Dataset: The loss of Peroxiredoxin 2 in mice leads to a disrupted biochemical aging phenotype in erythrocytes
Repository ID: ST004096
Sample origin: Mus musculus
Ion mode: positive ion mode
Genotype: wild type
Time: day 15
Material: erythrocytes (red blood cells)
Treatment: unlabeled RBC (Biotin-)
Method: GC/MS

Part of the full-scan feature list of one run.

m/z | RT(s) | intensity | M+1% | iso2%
298.9 | 701 | 9.4e4 | - | -
206.7 | 702 | 1.7e5 | - | -
191.1 | 702 | 1.3e5 | - | -
206.3 | 704 | 7.0e4 | - | -
77.0 | 705 | 7.5e4 | - | -
96.0 | 705 | 6.3e4 | - | -
148.3 | 707 | 6.2e4 | - | -
148.1 | 708 | 8.5e4 | - | -
74.7 | 708 | 1.3e5 | - | -
96.1 | 709 | 6.6e4 | - | -
85.3 | 709 | 6.0e4 | - | -
74.5 | 710 | 1.1e5 | - | -
327.3 | 710 | 7.4e4 | - | -
96.1 | 711 | 6.6e4 | - | -
77.2 | 711 | 8.4e4 | - | -
209.1 | 712 | 9.0e4 | - | -
193.1 | 712 | 6.3e4 | - | -
208.0 | 713 | 1.0e5 | - | -
95.7 | 713 | 8.6e4 | - | -
95.0 | 714 | 6.4e4 | - | -
149.2 | 714 | 6.4e4 | - | -
205.3 | 714 | 7.0e4 | - | -
387.3 | 716 | 2.6e5 | - | -
369.1 | 716 | 2.0e5 | 32 | 18
133.0 | 716 | 1.7e5 | - | -
225.1 | 716 | 1.6e5 | 26 | -
611.3 | 716 | 1.3e5 | - | -
217.1 | 716 | 1.3e5 | - | -
314.2 | 716 | 1.2e5 | - | -
209.1 | 716 | 1.2e5 | - | -
72.2 | 716 | 1.2e5 | - | -
208.1 | 716 | 1.1e5 | - | -
285.0 | 716 | 9.5e4 | - | -
267.2 | 716 | 8.7e4 | - | -
282.2 | 716 | 7.5e4 | - | -
389.2 | 716 | 6.7e4 | - | -
195.1 | 716 | 6.6e4 | 19 | -
269.2 | 716 | 6.4e4 | - | -
181.1 | 716 | 6.3e4 | - | -
298.1 | 716 | 2.7e5 | - | -
227.2 | 716 | 1.9e5 | - | -
210.2 | 716 | 1.1e5 | - | -
77.0 | 716 | 1.0e5 | - | -
146.3 | 716 | 1.0e5 | - | -
341.2 | 716 | 9.2e4 | - | -
283.0 | 716 | 8.2e4 | - | -
193.1 | 716 | 7.8e4 | - | -
268.2 | 716 | 7.8e4 | - | -
149.1 | 716 | 7.1e4 | - | -
243.1 | 716 | 7.0e4 | - | -
135.1 | 716 | 6.9e4 | - | -
134.1 | 716 | 6.5e4 | - | -
253.8 | 716 | 6.2e4 | - | -
86.2 | 716 | 7.5e4 | - | -
56.3 | 717 | 7.4e4 | - | -
298.7 | 718 | 7.4e4 | - | -
55.2 | 718 | 7.0e4 | - | -
191.1 | 719 | 1.2e5 | - | -
267.1 | 719 | 6.0e4 | - | -
209.2 | 721 | 1.1e5 | - | -
206.2 | 721 | 8.5e4 | - | -
221.0 | 721 | 7.8e4 | - | -
148.1 | 721 | 1.0e5 | - | -
315.2 | 721 | 9.7e4 | 32 | -
341.0 | 721 | 7.6e4 | - | -
343.1 | 721 | 7.5e4 | 30 | -
227.1 | 721 | 1.7e5 | 18 | -
211.0 | 721 | 1.2e5 | 16 | -
72.2 | 721 | 1.0e5 | - | -
342.3 | 721 | 8.1e4 | - | -
76.9 | 722 | 7.7e4 | - | -
66.9 | 723 | 9.9e4 | - | -
72.1 | 723 | 8.5e4 | - | -
282.2 | 723 | 7.4e4 | - | -
79.2 | 723 | 6.3e4 | - | -
281.2 | 723 | 1.2e5 | - | -
81.1 | 723 | 6.8e4 | - | -
280.6 | 723 | 7.5e4 | - | -
128.9 | 724 | 2.1e5 | - | -
190.9 | 724 | 8.0e4 | - | -
131.1 | 724 | 7.8e4 | - | -
129.2 | 724 | 2.3e5 | - | -
55.1 | 724 | 2.2e5 | - | -
339.3 | 724 | 1.8e5 | 31 | -
96.0 | 724 | 1.6e5 | - | -
69.0 | 724 | 1.2e5 | - | -
54.1 | 724 | 7.6e4 | - | -
130.1 | 724 | 7.5e4 | - | -
97.1 | 724 | 7.0e4 | - | -
68.1 | 724 | 6.7e4 | - | -
72.6 | 724 | 2.2e5 | - | -
74.2 | 724 | 1.7e5 | - | -
67.2 | 724 | 1.3e5 | - | -
145.2 | 724 | 1.2e5 | - | -
132.2 | 724 | 1.0e5 | - | -
83.3 | 724 | 6.9e4 | - | -
56.0 | 724 | 6.5e4 | - | -
144.9 | 724 | 7.3e4 | - | -
205.7 | 724 | 6.0e4 | - | -
146.5 | 725 | 1.0e5 | - | -
283.2 | 726 | 6.3e4 | - | -
73.8 | 727 | 6.5e4 | - | -
56.3 | 727 | 6.2e4 | - | -
66.7 | 729 | 1.0e5 | - | -
133.2 | 729 | 7.8e4 | - | -
311.6 | 729 | 7.0e4 | - | -
72.2 | 729 | 2.6e5 | - | -
116.1 | 729 | 2.3e5 | - | -
131.0 | 729 | 1.8e5 | - | -
57.2 | 729 | 1.6e5 | - | -
56.1 | 729 | 1.3e5 | - | -
146.3 | 729 | 1.0e5 | - | -
201.1 | 729 | 1.0e5 | - | -
133.0 | 729 | 9.8e4 | - | -
144.3 | 729 | 9.7e4 | - | -
340.2 | 729 | 9.5e4 | - | -
67.2 | 729 | 8.8e4 | - | -
313.3 | 729 | 7.6e4 | 21 | -
58.1 | 729 | 6.7e4 | - | -
297.3 | 729 | 6.7e4 | - | -
91.2 | 729 | 6.3e4 | - | -
59.0 | 729 | 6.1e4 | - | -
69.1 | 730 | 1.5e5 | - | -
83.1 | 730 | 1.1e5 | - | -
129.6 | 730 | 8.9e4 | - | -
71.1 | 730 | 8.8e4 | - | -
81.0 | 730 | 7.5e4 | - | -
95.1 | 730 | 6.6e4 | - | -
54.2 | 730 | 6.2e4 | - | -
191.1 | 730 | 1.2e5 | - | -
205.3 | 730 | 6.1e4 | - | -
299.0 | 730 | 1.4e5 | - | -
160.0 | 732 | 2.3e5 | 9 | -
156.2 | 732 | 2.0e5 | - | -
201.3 | 732 | 1.0e5 | - | -
142.2 | 732 | 8.8e4 | - | -
214.3 | 732 | 7.2e4 | - | -
144.3 | 732 | 2.2e5 | - | -
172.2 | 732 | 1.8e5 | - | -
74.3 | 732 | 1.3e5 | - | -
115.1 | 732 | 1.3e5 | - | -
157.2 | 732 | 6.3e4 | - | -
142.6 | 732 | 6.2e4 | - | -
72.1 | 732 | 7.1e4 | - | -
59.1 | 732 | 6.2e4 | - | -
206.5 | 733 | 1.9e5 | - | -
95.9 | 733 | 8.1e4 | - | -
192.1 | 733 | 6.0e4 | - | -
221.2 | 734 | 7.2e4 | 23 | 26
221.0 | 735 | 9.5e4 | - | -
206.5 | 735 | 1.9e5 | - | -
209.1 | 736 | 1.0e5 | - | -
72.4 | 736 | 8.1e4 | - | -
265.1 | 738 | 6.5e4 | - | -
193.2 | 738 | 6.9e4 | - | -
209.2 | 739 | 6.7e4 | - | -
95.1 | 739 | 6.0e4 | - | -
206.2 | 740 | 8.7e4 | - | -
148.6 | 740 | 6.1e4 | - | -
146.7 | 740 | 1.8e5 | - | -
74.1 | 741 | 9.2e4 | - | -
193.2 | 741 | 8.5e4 | 23 | -
204.2 | 742 | 1.3e5 | - | -
75.4 | 742 | 6.9e4 | - | -
191.1 | 742 | 9.2e4 | - | -
71.3 | 742 | 6.0e4 | - | -
77.2 | 743 | 9.0e4 | - | -
74.3 | 744 | 8.3e4 | - | -
96.0 | 744 | 7.8e4 | - | -
206.5 | 745 | 1.0e5 | - | -
83.3 | 745 | 7.1e4 | - | -
129.1 | 745 | 6.6e4 | - | -
71.1 | 745 | 2.6e5 | - | -
55.2 | 745 | 2.2e5 | - | -
69.1 | 745 | 1.6e5 | - | -
78.1 | 745 | 1.6e5 | - | -
70.2 | 745 | 1.3e5 | - | -
118.1 | 745 | 1.2e5 | - | -
56.2 | 745 | 1.1e5 | - | -
85.2 | 745 | 1.1e5 | - | -
65.0 | 745 | 1.1e5 | - | -
77.1 | 745 | 1.0e5 | - | -
89.3 | 745 | 9.0e4 | - | -
148.2 | 745 | 8.7e4 | - | -
134.2 | 745 | 8.3e4 | - | -
106.1 | 745 | 8.3e4 | - | -
117.1 | 745 | 8.0e4 | - | -
119.2 | 745 | 8.0e4 | - | -
301.0 | 745 | 7.6e4 | - | -
103.2 | 745 | 7.0e4 | - | -
67.1 | 745 | 6.9e4 | - | -
53.0 | 745 | 6.8e4 | - | -
68.8 | 745 | 1.5e5 | - | -
90.1 | 745 | 1.4e5 | - | -
102.8 | 745 | 7.5e4 | - | -
54.7 | 745 | 7.4e4 | - | -
79.2 | 745 | 6.6e4 | - | -
95.3 | 746 | 6.2e4 | - | -
133.1 | 747 | 9.7e4 | - | -
96.0 | 748 | 6.9e4 | - | -
221.2 | 748 | 6.5e4 | - | -
282.2 | 748 | 6.5e4 | - | -
209.1 | 749 | 9.8e4 | - | -
72.2 | 749 | 7.7e4 | - | -
145.6 | 749 | 7.4e4 | - | -
208.1 | 750 | 1.6e5 | - | -
149.2 | 750 | 6.0e4 | - | -
86.1 | 750 | 8.2e4 | - | -
299.1 | 751 | 1.0e5 | 32 | -
74.1 | 751 | 8.8e4 | - | -
217.2 | 751 | 8.8e4 | - | -
204.3 | 751 | 7.2e4 | - | -
206.2 | 751 | 8.1e4 | - | -
116.9 | 752 | 8.1e4 | - | -
149.2 | 753 | 6.8e4 | - | -
341.1 | 753 | 7.6e4 | - | -
191.1 | 754 | 9.6e4 | - | -
56.1 | 754 | 1.1e5 | - | -
96.0 | 754 | 9.5e4 | - | -
69.2 | 755 | 1.3e5 | - | -
57.3 | 755 | 8.9e4 | - | -
83.1 | 755 | 8.8e4 | - | -
72.5 | 755 | 1.4e5 | - | -
148.1 | 755 | 8.8e4 | - | -
117.2 | 756 | 1.2e5 | - | -
120.1 | 756 | 1.0e5 | - | -
150.1 | 756 | 1.0e5 | - | -
209.2 | 756 | 9.8e4 | - | -
72.1 | 756 | 8.5e4 | - | -
146.1 | 756 | 8.2e4 | - | -
94.2 | 756 | 7.7e4 | - | -
118.9 | 756 | 7.4e4 | - | -
131.1 | 756 | 7.2e4 | - | -
121.1 | 756 | 6.5e4 | - | -
91.1 | 756 | 2.0e5 | - | -
67.1 | 756 | 1.9e5 | - | -
79.1 | 756 | 1.8e5 | - | -
93.0 | 756 | 1.7e5 | - | -
80.1 | 756 | 1.6e5 | - | -
129.0 | 756 | 1.5e5 | - | -
55.2 | 756 | 1.5e5 | - | -
106.1 | 756 | 1.3e5 | - | -
133.1 | 756 | 1.2e5 | - | -
74.0 | 756 | 1.2e5 | - | -
105.1 | 756 | 1.0e5 | - | -
78.2 | 756 | 7.4e4 | - | -
192.0 | 756 | 6.7e4 | - | -
97.2 | 756 | 6.3e4 | - | -
92.0 | 756 | 6.0e4 | - | -
74.5 | 756 | 1.2e5 | - | -
93.3 | 756 | 9.5e4 | - | -
119.2 | 756 | 8.1e4 | - | -
129.2 | 756 | 8.0e4 | - | -
81.0 | 756 | 6.9e4 | - | -
95.1 | 757 | 9.1e4 | - | -
280.7 | 757 | 7.8e4 | - | -
299.1 | 757 | 8.9e4 | - | -
132.7 | 757 | 6.4e4 | - | -
208.7 | 758 | 8.8e4 | - | -
206.0 | 758 | 8.8e4 | - | -
257.3 | 758 | 7.3e4 | - | -
95.8 | 759 | 8.2e4 | - | -
96.3 | 759 | 7.3e4 | - | -
282.2 | 759 | 6.3e4 | - | -
95.1 | 759 | 6.4e4 | - | -
56.2 | 759 | 6.2e4 | - | -
66.0 | 760 | 6.3e4 | - | -
67.1 | 760 | 6.1e4 | - | -
81.1 | 760 | 6.0e4 | - | -
146.4 | 760 | 7.1e4 | - | -
129.1 | 760 | 6.4e4 | - | -
72.2 | 760 | 9.4e4 | - | -
75.5 | 761 | 6.3e4 | - | -
205.1 | 761 | 6.4e4 | - | -
206.6 | 762 | 2.5e5 | - | -
221.1 | 762 | 6.7e4 | - | -
57.1 | 762 | 6.0e4 | - | -
299.1 | 763 | 1.1e5 | - | -
267.1 | 763 | 6.2e4 | - | -
318.2 | 763 | 9.8e4 | - | -
190.7 | 763 | 6.9e4 | - | -
148.1 | 763 | 6.7e4 | - | -
59.1 | 764 | 7.4e4 | - | -
133.1 | 765 | 1.2e5 | - | -
96.1 | 765 | 7.1e4 | - | -
341.2 | 765 | 6.5e4 | - | -
206.6 | 765 | 1.7e5 | - | -
129.2 | 766 | 8.0e4 | - | -
205.4 | 766 | 6.1e4 | - | -
206.3 | 766 | 8.9e4 | - | -
132.9 | 766 | 6.9e4 | - | -
72.3 | 767 | 9.2e4 | - | -
149.1 | 768 | 6.5e4 | - | -
96.1 | 769 | 7.0e4 | - | -
74.2 | 770 | 7.4e4 | - | -
117.3 | 771 | 5.9e4 | - | -
281.1 | 771 | 1.6e5 | - | -
95.0 | 771 | 7.7e4 | - | -
245.2 | 771 | 1.5e5 | - | -
193.1 | 771 | 9.4e4 | - | -
246.2 | 771 | 6.9e4 | - | -
205.5 | 772 | 6.2e4 | - | -
66.1 | 772 | 6.1e4 | - | -
135.1 | 773 | 6.7e4 | - | -
72.4 | 773 | 1.6e5 | - | -
96.1 | 773 | 6.9e4 | - | -
221.1 | 774 | 1.5e5 | - | -
209.1 | 774 | 1.1e5 | - | -
206.2 | 774 | 9.9e4 | - | -
148.1 | 774 | 6.9e4 | - | -
117.0 | 774 | 6.6e4 | - | -
74.1 | 774 | 9.7e4 | - | -
75.4 | 775 | 1.4e5 | - | -
77.2 | 775 | 7.4e4 | - | -
193.2 | 776 | 6.8e4 | - | -
72.7 | 776 | 2.3e5 | - | -
95.7 | 776 | 8.4e4 | - | -
149.1 | 776 | 6.5e4 | - | -
132.5 | 777 | 6.9e4 | - | -
206.1 | 778 | 8.9e4 | - | -
204.4 | 778 | 6.1e4 | - | -
146.6 | 778 | 1.1e5 | - | -
77.0 | 779 | 9.4e4 | - | -
299.2 | 779 | 9.0e4 | - | -
191.1 | 780 | 1.3e5 | - | -
72.5 | 780 | 1.1e5 | - | -
341.1 | 780 | 1.1e5 | - | -
135.1 | 781 | 6.2e4 | - | -
74.4 | 781 | 1.0e5 | - | -
282.1 | 781 | 6.7e4 | - | -
96.2 | 781 | 8.0e4 | - | -
72.0 | 781 | 6.4e4 | - | -
206.1 | 782 | 6.5e4 | - | -
193.0 | 782 | 6.5e4 | - | -
74.7 | 783 | 7.2e4 | - | -
283.1 | 783 | 7.6e4 | - | -
205.0 | 783 | 6.2e4 | - | -
192.3 | 784 | 6.4e4 | - | -
89.5 | 784 | 1.0e5 | - | -
85.2 | 784 | 9.4e4 | - | -
86.3 | 784 | 6.3e4 | - | -
116.4 | 784 | 6.0e4 | - | -
95.1 | 784 | 6.0e4 | - | -
104.1 | 784 | 2.7e5 | - | -
71.2 | 784 | 2.7e5 | - | -
55.1 | 784 | 2.6e5 | - | -
105.2 | 784 | 2.6e5 | - | -
69.0 | 784 | 2.4e5 | - | -
90.1 | 784 | 1.9e5 | - | -
132.4 | 784 | 1.6e5 | - | -
134.2 | 784 | 1.5e5 | - | -
119.1 | 784 | 1.4e5 | - | -
83.1 | 784 | 1.2e5 | - | -
117.1 | 784 | 1.2e5 | - | -
118.3 | 784 | 1.0e5 | - | -
77.0 | 784 | 1.0e5 | - | -
56.1 | 784 | 1.0e5 | - | -
106.1 | 784 | 9.8e4 | - | -
79.1 | 784 | 7.1e4 | - | -
70.1 | 784 | 7.1e4 | - | -
115.0 | 784 | 6.7e4 | - | -
71.0 | 784 | 2.1e5 | - | -
78.1 | 784 | 1.7e5 | - | -
67.1 | 784 | 8.5e4 | - | -
129.1 | 785 | 7.2e4 | - | -
221.1 | 785 | 6.9e4 | - | -
372.2 | 786 | 1.1e5 | - | -
193.2 | 786 | 8.9e4 | - | -
71.1 | 787 | 8.4e4 | - | -
205.9 | 787 | 7.6e4 | - | -
148.1 | 787 | 7.5e4 | - | -
149.2 | 787 | 2.2e5 | 13 | -
57.1 | 787 | 8.2e4 | - | -
167.0 | 787 | 6.6e4 | - | -
282.1 | 788 | 1.1e5 | - | -
146.3 | 788 | 6.7e4 | - | -
72.2 | 788 | 8.5e4 | - | -
135.1 | 789 | 8.5e4 | - | -
96.1 | 789 | 1.1e5 | - | -
283.2 | 789 | 6.7e4 | - | -
355.1 | 790 | 6.0e4 | - | -
72.0 | 790 | 7.9e4 | - | -
79.1 | 790 | 6.9e4 | - | -
177.1 | 790 | 6.3e4 | - | -
105.1 | 790 | 5.9e4 | - | -
131.1 | 790 | 7.6e4 | - | -
95.0 | 790 | 7.4e4 | - | -
132.7 | 790 | 6.9e4 | - | -
119.0 | 790 | 6.5e4 | - | -
206.5 | 791 | 1.9e5 | - | -
205.4 | 791 | 8.1e4 | - | -
69.2 | 791 | 6.4e4 | - | -
192.3 | 791 | 6.6e4 | - | -
67.1 | 791 | 7.1e4 | - | -
267.1 | 791 | 6.5e4 | - | -
129.0 | 792 | 6.5e4 | - | -
191.9 | 792 | 7.2e4 | - | -
206.5 | 793 | 1.5e5 | - | -
72.5 | 793 | 2.3e5 | - | -
93.0 | 793 | 1.2e5 | - | -
